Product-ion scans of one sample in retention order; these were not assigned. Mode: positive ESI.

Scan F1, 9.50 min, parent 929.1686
117.0916 21
233.1715 10
331.2184 11
447.2926 14
505.3391 11
563.3761 23
621.4163 22
679.4600 20
737.5002 22
738.5084 16
795.5450 18
853.5829 12
926.6828 12
929.1694 100

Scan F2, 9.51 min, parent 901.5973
87.0441 16
203.1291 3
417.2403 4
475.3001 2
878.5999 9
879.1041 5
879.6129 5
898.1396 3
898.6257 2
899.1220 28
899.2849 3
899.6223 28
899.9426 2
901.5999 100

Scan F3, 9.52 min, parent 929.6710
99.0811 10
117.0917 8
447.2950 10
505.3356 14
563.3769 9
621.4191 11
679.4625 16
737.5013 17
795.5400 12
853.5847 10
926.6906 10
927.1917 11
928.1688 8
929.6725 100

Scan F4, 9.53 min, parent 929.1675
117.0904 15
175.1329 8
447.2922 10
505.3336 13
563.3773 11
621.4228 12
679.4601 16
737.5041 13
795.5458 12
853.5854 10
911.6332 7
926.6883 7
927.1998 11
929.1665 100

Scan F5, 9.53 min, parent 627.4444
99.0809 59
117.0903 48
175.1321 46
186.1238 100
215.1463 62
244.1640 44
247.8322 54
305.8753 56
438.2961 61
447.2910 84
505.3350 43
563.3819 57
621.4145 69
627.4537 41

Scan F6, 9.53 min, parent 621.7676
108.0868 45
117.0909 97
186.1243 55
247.8323 78
267.1768 45
273.1855 55
380.2478 62
389.2535 68
409.2673 70
447.2917 86
505.3392 70
619.0797 63
619.3669 100
619.4128 63

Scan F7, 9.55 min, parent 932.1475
117.0905 2
389.2510 2
447.2938 2
505.3342 2
563.3762 2
621.4221 3
679.4615 2
737.5046 2
795.5444 2
853.5896 1
929.1681 15
929.6686 18
930.1725 10
932.1472 100

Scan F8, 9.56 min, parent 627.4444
81.0319 61
117.0902 58
186.1233 58
233.1756 50
247.8308 95
267.1775 95
305.8716 84
389.2508 63
409.2676 55
438.2940 55
447.2898 85
505.3357 100
563.3791 50
621.4200 59

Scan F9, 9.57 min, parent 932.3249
117.1136 2
447.3788 1
505.4325 2
563.4858 2
621.5370 2
679.5929 2
737.6478 3
795.6959 2
853.7510 1
911.8027 1
929.3469 17
929.8461 17
930.3484 11
932.3247 100

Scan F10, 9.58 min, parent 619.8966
81.0478 50
117.1125 89
186.1605 55
247.8774 83
267.2282 71
273.2397 60
380.3221 58
389.3277 84
409.3439 67
438.3710 60
447.3773 100
467.3978 45
496.4242 48
505.4291 79

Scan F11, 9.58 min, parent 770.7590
87.0593 21
99.0996 21
115.0987 20
117.1152 40
175.1670 21
262.3038 100
263.3052 31
280.3144 20
572.6399 36
590.6727 64
591.6703 19
752.7549 76
753.7584 26
767.7466 31

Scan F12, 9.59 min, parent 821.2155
81.0479 6
99.1006 11
157.1552 16
764.3383 20
764.6749 11
765.0197 8
797.7110 13
798.6943 9
817.7902 9
818.2169 14
818.7338 26
819.1674 7
819.2261 9
821.2133 100

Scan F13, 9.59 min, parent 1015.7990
931.8226 93
932.3261 100
932.8258 56
933.3287 23
933.8300 12
934.3318 5
1011.3527 4
1011.8453 5

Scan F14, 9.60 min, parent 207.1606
83.0740 6
124.1100 12
148.1142 18
165.1447 89
166.1298 16
207.1626 100

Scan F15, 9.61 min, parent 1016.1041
931.1256 9
931.6505 100
932.1465 91
932.6490 51
933.1548 25
933.6482 7
934.1557 5

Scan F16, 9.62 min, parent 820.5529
99.0824 4
157.1208 8
764.2015 4
764.5222 10
764.8633 5
797.5543 12
816.5682 6
816.6312 4
817.5432 4
817.6098 8
818.0081 4
818.0776 26
818.5803 34
820.5560 100

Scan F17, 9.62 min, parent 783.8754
81.0315 8
87.0448 19
99.0785 11
117.0913 11
244.1621 9
371.2385 8
445.2298 14
780.5671 12
781.2117 21
781.5325 22
781.8851 26
782.2043 14
782.2332 16
783.8699 100

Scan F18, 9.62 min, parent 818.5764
117.0909 16
175.1317 19
206.1377 19
764.2054 17
764.8637 29
777.5304 17
798.5662 22
814.5608 32
815.0419 100
815.5565 58
816.0441 56
816.1022 23
816.5637 51
818.5795 84

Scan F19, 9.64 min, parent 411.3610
112.1242 8
119.0908 7
122.9517 8
149.0975 10
164.1169 14
229.0521 7
273.8088 7
285.1670 7
366.2591 7
367.3481 7
385.7984 8
398.7868 8
409.2088 8
411.3658 100

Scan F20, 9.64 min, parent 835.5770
99.0794 9
117.0900 8
157.1246 8
175.1339 7
215.1469 14
467.3164 13
525.8448 8
664.5390 13
783.5381 17
783.8541 11
784.2130 14
833.0974 21
833.6088 26
835.5773 100

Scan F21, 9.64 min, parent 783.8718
87.0448 15
117.0914 8
200.1211 5
215.1414 5
233.1753 8
344.2384 6
438.2907 5
737.4940 5
776.2181 6
781.2095 13
781.5324 12
781.8871 16
782.2200 19
783.8770 100

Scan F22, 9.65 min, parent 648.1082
337.1056 100
338.1109 13
645.4984 4
648.1135 47

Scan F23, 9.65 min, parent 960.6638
337.1061 12
445.2716 4
505.3364 5
737.5126 4
792.5944 9
793.6013 9
795.5416 4
956.6797 5
956.9919 4
957.6893 7
958.2035 14
958.6902 22
959.0007 7
960.6692 100

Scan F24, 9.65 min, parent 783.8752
87.0433 16
175.1340 7
229.1429 7
467.3107 10
481.3081 9
554.3751 7
699.4781 10
737.5031 6
781.2070 23
781.5452 20
781.5941 7
781.8778 27
782.2173 22
783.8746 100

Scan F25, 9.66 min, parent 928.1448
87.0440 50
389.2469 15
563.3820 18
621.4189 14
679.4627 17
737.5016 18
795.5464 19
907.6148 37
908.1255 25
908.6163 16
909.1173 15
925.6580 19
926.1626 16
928.1434 100

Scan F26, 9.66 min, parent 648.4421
117.0914 5
267.1790 5
337.1055 100
338.1111 9
648.4445 58

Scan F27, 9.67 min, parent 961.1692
117.0902 4
563.3882 4
679.4595 4
792.5996 5
793.5997 5
795.5526 5
957.1790 4
957.6639 4
957.6880 5
958.1902 18
958.6884 19
959.1929 12
959.6616 43
961.1670 100

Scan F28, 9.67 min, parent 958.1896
87.0438 19
99.0795 18
117.0927 29
389.2552 22
445.2766 20
561.3615 19
564.3719 20
621.4218 26
679.4628 25
737.4962 26
795.5238 18
955.6883 21
956.2109 24
958.1827 100

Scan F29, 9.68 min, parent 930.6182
87.0436 12
117.0906 2
203.1279 4
621.4239 2
737.5067 2
795.5515 3
907.6176 5
908.1232 8
908.6288 3
926.6818 4
927.1748 3
928.1418 31
928.6402 31
930.6215 100

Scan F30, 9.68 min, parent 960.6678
117.0903 3
186.1251 2
505.3384 3
563.3745 3
621.4153 3
679.4697 4
737.5098 3
792.6000 2
949.6610 2
957.1824 3
957.6851 6
958.1934 17
958.6804 15
960.6658 100

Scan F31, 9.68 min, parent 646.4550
117.0908 22
175.1342 10
186.1212 10
215.1445 15
244.1662 15
267.1780 16
302.2083 12
337.1059 100
445.2710 11
447.2881 19
467.3095 14
505.3407 12
563.3796 15
621.4186 15

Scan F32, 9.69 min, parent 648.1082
81.0310 4
117.0905 3
175.1309 7
215.1496 4
244.1658 3
247.8288 6
273.1888 3
305.8756 4
337.0601 3
337.1052 48
338.1073 8
563.3818 3
646.4413 3
648.1104 100

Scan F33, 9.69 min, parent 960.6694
117.0902 2
389.2539 2
621.4254 3
679.4614 2
737.5014 3
795.5547 3
796.5417 2
853.5889 3
854.5828 2
957.1810 4
957.6713 5
958.1914 17
958.6884 16
960.6662 100

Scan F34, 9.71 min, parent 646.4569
81.0317 33
99.0800 26
115.0738 29
117.0901 56
175.1332 50
186.1244 42
233.1748 27
247.8309 33
267.1790 33
305.8714 34
337.1047 100
389.2520 35
505.3311 27
646.4476 49

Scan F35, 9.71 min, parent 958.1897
175.1332 14
389.2561 11
447.2921 13
505.3332 11
563.3799 15
564.3763 9
621.4184 14
679.4572 13
737.5005 11
795.5375 13
853.5906 10
911.6294 10
956.2257 10
958.1868 100

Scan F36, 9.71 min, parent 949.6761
117.0909 32
175.1332 19
186.1298 13
215.1442 16
233.1754 19
331.7266 13
389.2665 16
447.2945 14
621.4227 14
679.4658 13
945.6455 82
946.1462 100
946.6488 54
947.1505 24

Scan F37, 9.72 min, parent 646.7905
99.0804 35
117.0902 66
175.1319 32
186.1238 39
233.1741 42
244.1694 36
247.8316 37
267.1762 41
273.1880 27
305.8714 31
337.1045 100
438.2920 26
621.4212 40
646.7951 30

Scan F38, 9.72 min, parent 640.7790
81.0304 42
99.0799 29
117.0900 22
175.1323 40
247.8309 21
389.2507 22
409.2709 24
438.2883 30
447.2943 25
505.3371 28
638.0941 58
638.4285 100
638.7595 37
639.0914 29

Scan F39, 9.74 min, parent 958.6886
117.0896 9
175.1338 10
447.2884 8
505.3354 9
563.3740 16
621.4203 13
679.4631 14
737.5016 12
795.5417 16
853.5797 8
955.7120 8
956.2094 8
957.1789 7
958.6926 100

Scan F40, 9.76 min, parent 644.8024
81.0311 45
99.0807 48
117.0909 84
186.1253 56
215.1478 49
247.8296 100
267.1755 80
273.1878 49
305.8734 74
389.2542 75
447.2930 66
505.3368 52
563.3773 53
621.4139 58

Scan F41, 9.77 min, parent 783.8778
87.0433 4
99.0798 4
117.0923 5
273.1871 5
438.2942 3
554.3735 3
621.4226 4
780.5651 5
781.2026 6
781.5426 9
781.5939 4
781.8891 18
782.2184 23
783.8740 100

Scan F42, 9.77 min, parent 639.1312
99.0787 48
117.0896 100
175.1309 48
247.8313 49
267.1808 73
302.2101 46
380.2455 56
389.2520 75
438.2922 63
447.2932 94
467.3075 52
505.3316 69
563.3726 63
621.4196 62

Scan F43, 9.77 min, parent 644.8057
81.0316 56
117.0905 75
175.1326 58
186.1250 79
215.1459 65
247.8300 63
267.1767 83
380.2464 60
389.2549 74
409.2690 57
438.2852 51
447.2923 100
505.3351 65
621.4199 79

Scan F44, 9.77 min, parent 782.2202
87.0451 24
117.0907 33
157.1220 29
233.1774 27
389.2544 26
438.2913 52
447.3013 22
525.3617 38
563.3810 25
737.5102 32
778.5304 30
779.5067 47
780.2228 23
782.2241 100

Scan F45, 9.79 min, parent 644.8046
99.0799 63
117.0902 92
175.1312 55
186.1249 62
244.1706 55
247.8312 71
267.1776 82
380.2453 61
389.2532 100
409.2668 65
447.2934 80
505.3340 67
563.3766 63
621.4169 67

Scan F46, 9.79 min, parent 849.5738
81.0313 10
87.0451 7
215.1673 7
313.2004 6
679.5211 9
808.0042 11
826.5720 8
827.0602 6
827.5758 8
845.6140 6
846.5804 5
847.1031 22
847.5971 22
849.5774 100

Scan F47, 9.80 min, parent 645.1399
99.0808 67
117.0906 79
175.1326 59
233.1758 55
244.1659 55
267.1777 66
305.8717 57
325.2198 69
389.2516 63
409.2712 70
447.2937 100
505.3355 93
563.3734 68
621.4150 75

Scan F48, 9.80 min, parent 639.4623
81.0305 46
99.0793 60
117.0903 100
175.1327 62
215.1471 45
247.8304 81
267.1786 65
380.2458 50
389.2503 42
409.2674 81
447.2935 61
496.3332 64
505.3327 50
563.3777 40

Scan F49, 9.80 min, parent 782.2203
117.0903 26
175.1332 31
186.1225 19
447.2908 31
505.3354 33
525.3453 21
525.8557 22
563.3744 23
679.4581 21
737.5019 29
779.5338 19
780.2200 20
780.5683 19
782.2232 100

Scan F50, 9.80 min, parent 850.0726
87.0447 13
99.0793 7
206.1425 6
235.1622 8
678.5065 8
679.5155 7
807.9980 14
826.5823 13
827.0685 11
847.0958 26
847.5967 40
847.6821 10
848.1047 21
850.0714 100

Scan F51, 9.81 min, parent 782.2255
87.0444 17
99.0808 23
117.0914 14
175.1324 18
215.1429 14
244.1684 15
409.2684 19
438.2858 15
447.2998 15
563.3760 14
679.4612 16
776.5522 14
779.5201 15
782.2207 100

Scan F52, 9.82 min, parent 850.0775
87.0435 10
157.1207 13
215.1651 6
678.5063 7
679.5264 6
826.5616 8
827.0770 9
827.5757 6
846.5921 6
846.9157 6
847.0931 29
847.6028 21
848.1000 21
850.0797 100

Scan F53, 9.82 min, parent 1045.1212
959.6426 16
960.1401 11
960.6657 81
961.0831 8
961.1659 100
961.6720 55
962.1743 21
962.6734 10

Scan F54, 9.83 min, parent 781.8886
325.2182 24
380.2496 26
389.2500 23
409.2643 27
447.2910 24
467.3064 27
496.3269 28
554.3664 22
554.8708 23
563.3782 26
612.9229 22
679.4631 40
737.5015 29
781.8834 100

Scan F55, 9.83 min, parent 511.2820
135.1178 7
142.9154 11
142.9391 100
160.9411 13
190.9056 8
226.2209 7
342.0574 7
371.2179 8
391.1365 9
419.2093 8
469.3682 8
508.5836 27
509.3274 9
509.5049 25

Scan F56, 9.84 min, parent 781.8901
99.0799 37
117.0912 41
157.1221 22
325.2154 21
409.2634 21
438.2862 27
467.3134 20
496.3310 20
505.3305 27
525.3513 25
563.3823 25
621.4251 20
737.4902 23
781.8893 100

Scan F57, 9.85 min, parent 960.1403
87.0439 12
175.1333 7
447.2927 7
505.3336 9
563.3748 11
621.4173 10
679.4574 9
737.5027 11
795.5475 7
853.5820 7
957.1685 23
957.6683 27
958.1861 70
960.1418 100

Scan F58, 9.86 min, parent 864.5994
81.0323 7
157.1231 9
786.0379 6
860.2184 7
860.2715 11
860.5793 16
860.9099 14
861.2557 21
861.5939 7
861.7217 7
862.1132 16
862.2863 6
862.5969 9
864.5975 100

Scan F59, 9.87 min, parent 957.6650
87.0439 47
117.0900 34
175.1329 23
389.2519 36
563.3799 33
621.4200 30
679.4581 37
737.5027 33
795.5453 38
911.6323 24
936.6410 32
937.1396 34
955.6939 32
957.6644 100

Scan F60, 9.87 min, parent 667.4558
99.0822 6
117.0869 5
186.1235 5
247.8402 5
267.1785 6
286.8617 5
325.2033 11
365.1333 12
445.2711 5
648.7849 5
650.6501 6
665.4554 7
665.5681 6
667.4568 100

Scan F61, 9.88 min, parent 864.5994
81.0305 6
99.0853 6
175.1313 7
273.1886 9
693.6306 9
860.5812 17
860.9166 30
861.2471 13
861.5588 9
861.5962 10
861.6652 9
862.1121 8
862.6232 23
864.6033 100

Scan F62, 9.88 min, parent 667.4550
99.0808 4
117.0908 5
175.1328 4
267.1797 4
282.2776 4
325.2001 5
365.1349 4
563.3785 4
648.1122 4
665.1202 4
665.4488 5
665.5588 6
665.8090 6
667.4556 100

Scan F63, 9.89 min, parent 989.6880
81.0300 5
331.2214 7
338.1129 5
679.4692 4
737.5026 4
960.1557 5
960.6650 7
961.6725 5
969.6741 4
986.2220 8
986.6951 5
987.2029 19
987.7017 16
989.6829 100

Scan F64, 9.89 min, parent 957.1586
87.0442 53
505.3294 27
563.3758 24
621.4141 29
679.4589 36
737.5093 41
795.5356 32
853.5865 29
911.6166 22
936.6423 24
937.1343 29
937.6321 30
938.1479 23
957.1647 100

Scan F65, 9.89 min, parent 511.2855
101.0593 6
111.1192 5
127.1508 6
142.9371 100
142.9668 6
143.9291 9
160.9459 9
188.1046 6
254.2481 8
282.2709 5
508.5727 6
509.2442 7
509.5094 6
511.2845 21

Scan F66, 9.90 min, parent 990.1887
389.2480 3
505.3349 4
621.4140 5
737.5026 3
795.5432 4
911.6317 4
960.6722 5
986.2034 3
986.7053 9
987.2133 20
987.7079 23
988.2021 7
988.6777 39
990.1907 100

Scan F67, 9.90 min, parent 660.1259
81.0300 15
117.0910 20
175.1317 24
233.1752 14
273.1817 16
305.8733 14
337.1122 14
466.3039 16
657.1000 16
657.4425 80
657.7729 100
658.1041 60
658.4476 15
658.4991 22

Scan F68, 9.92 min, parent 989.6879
117.0898 2
389.2620 3
505.3342 3
621.4190 4
679.4659 5
737.5005 3
853.5791 3
960.6603 2
985.2215 2
986.2156 3
986.6972 6
987.2089 18
987.7114 17
989.6879 100

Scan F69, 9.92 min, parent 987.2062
99.0803 16
117.0896 17
389.2414 19
447.2953 15
505.3278 14
563.3727 20
621.4186 36
679.4643 31
737.5015 22
853.5933 28
961.6926 17
969.6722 17
984.7270 16
987.2078 100

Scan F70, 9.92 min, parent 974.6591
99.0795 9
117.0910 6
475.2832 7
621.4375 9
679.4613 9
735.4986 6
795.5388 8
951.6685 7
952.6656 10
970.7220 6
971.6782 5
972.1975 16
972.6848 21
974.6614 100

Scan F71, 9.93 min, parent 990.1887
117.0937 2
447.2937 2
679.4568 3
737.4946 2
738.4960 2
853.6031 2
970.6810 2
986.1949 2
986.7017 4
987.2012 11
987.7086 18
988.2137 11
988.6774 22
990.1900 100

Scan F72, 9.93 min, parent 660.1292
81.0318 19
99.0805 14
117.0919 17
175.1358 19
186.1273 14
233.1727 14
247.8294 15
389.2473 13
447.2888 13
621.4227 14
657.4399 79
657.7745 100
658.1088 38
658.4519 14

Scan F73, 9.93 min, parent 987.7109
117.0883 12
175.1300 12
389.2475 19
505.3331 22
621.4111 20
679.4601 24
737.5155 21
795.5378 25
796.5560 19
853.5838 19
854.5903 14
984.7233 20
986.1722 18
987.7110 100

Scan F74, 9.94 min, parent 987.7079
117.0909 13
389.2425 8
445.2776 8
447.2909 8
563.3762 12
621.4172 10
679.4608 12
737.5056 19
795.5416 10
853.5887 10
911.6206 9
985.2289 15
986.1978 17
987.7175 100

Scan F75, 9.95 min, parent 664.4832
81.0300 53
117.0908 83
175.1321 62
233.1744 56
247.8303 55
267.1747 58
302.2073 49
325.2029 46
389.2526 55
447.2924 100
505.3340 56
563.3776 81
621.4189 65
622.4235 45

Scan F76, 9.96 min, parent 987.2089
87.0433 14
447.2910 18
505.3324 11
563.3726 17
621.4179 22
679.4587 19
737.5030 19
795.5404 17
853.5841 10
911.6323 17
912.6299 12
969.6707 13
984.7217 10
987.2081 100

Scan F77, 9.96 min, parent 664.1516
99.0798 67
117.0909 100
215.1448 57
233.1732 47
267.1788 50
305.8752 55
389.2516 54
409.2668 62
438.2880 49
447.2946 79
467.3084 54
505.3329 49
563.3759 58
621.4164 54

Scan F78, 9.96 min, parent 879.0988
99.0794 6
157.1278 8
667.8115 6
855.5955 5
874.6050 6
875.5887 6
875.6240 7
875.6859 9
876.1172 24
876.6105 15
876.6801 7
877.1293 14
877.5334 5
879.0983 100

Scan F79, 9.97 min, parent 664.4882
99.0819 41
117.0910 100
175.1324 71
244.1676 51
247.8309 48
286.8606 48
305.8709 46
325.2164 51
389.2515 56
447.2899 82
467.3128 49
505.3337 73
563.3781 61
621.4160 89

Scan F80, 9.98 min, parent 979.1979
87.0435 19
117.0899 21
175.1325 21
233.1785 18
244.1711 17
273.1873 17
447.2979 19
679.4637 19
737.5034 22
795.5443 16
974.6685 48
975.1650 100
975.6610 55
976.1631 20

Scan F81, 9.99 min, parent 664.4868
99.0802 58
117.0908 100
175.1335 43
186.1245 48
247.8312 44
305.8737 45
325.2192 54
389.2525 49
409.2665 54
438.2863 63
447.2918 95
505.3343 63
563.3780 98
621.4208 64

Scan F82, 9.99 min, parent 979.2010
87.0449 33
99.0798 28
117.0904 70
175.1309 53
215.1494 34
233.1756 27
389.2605 27
447.2932 31
679.4633 32
737.4983 33
795.5457 30
974.6694 37
975.1723 100
975.6689 76

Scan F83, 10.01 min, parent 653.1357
99.0798 4
108.0872 9
117.0914 11
157.1241 7
337.1049 100
338.1084 22
621.4176 4

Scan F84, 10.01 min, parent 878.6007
157.1221 6
337.1012 6
429.2780 5
563.3988 6
855.5869 9
856.0786 5
856.6099 5
857.0950 5
874.6100 10
875.1229 11
875.6093 13
876.1237 23
876.6178 30
878.5989 100

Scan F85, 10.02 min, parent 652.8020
108.0858 14
117.0902 11
137.1084 6
157.1209 6
166.1277 4
175.1343 7
195.1462 5
195.8056 4
233.1720 7
337.1044 100
338.1069 26

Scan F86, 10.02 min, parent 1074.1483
988.6637 22
989.1717 33
989.6846 100
990.1879 89
990.6928 60
991.1936 28
991.7089 8
992.2014 5

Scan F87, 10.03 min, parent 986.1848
87.0449 96
99.0798 48
117.0909 44
175.1352 39
505.3364 71
563.3821 56
621.4172 64
679.4613 89
680.4696 55
737.4991 69
795.5441 61
853.5907 76
966.1619 41
986.1868 100

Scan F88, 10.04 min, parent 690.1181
87.0443 9
255.2302 12
337.1107 12
621.4154 8
667.4581 77
667.7933 100
668.1252 53
668.4631 48
668.7921 17
686.4667 24
686.7952 26
687.1420 30
687.4543 23
687.4954 14

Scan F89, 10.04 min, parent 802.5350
87.0436 94
175.1382 37
203.1267 34
359.2165 31
438.2760 29
632.4447 30
783.8801 38
783.9184 31
799.5432 54
799.6050 44
800.0446 28
800.5689 100
800.6555 34
800.8800 91

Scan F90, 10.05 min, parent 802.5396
87.0440 15
175.1321 12
668.1310 9
783.5439 12
783.8735 16
784.2088 8
798.6010 8
799.5273 9
799.5809 16
800.0390 8
800.5510 38
800.6439 11
800.8912 38
802.5450 100

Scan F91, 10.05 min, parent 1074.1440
988.6736 17
989.1659 17
989.4886 4
989.6874 84
990.1932 100
990.6904 50
991.1962 34
991.6943 11

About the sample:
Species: Homo sapiens
Instrument: maXis
Sample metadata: material: feces
Dataset: Danone fermentation study
MassIVE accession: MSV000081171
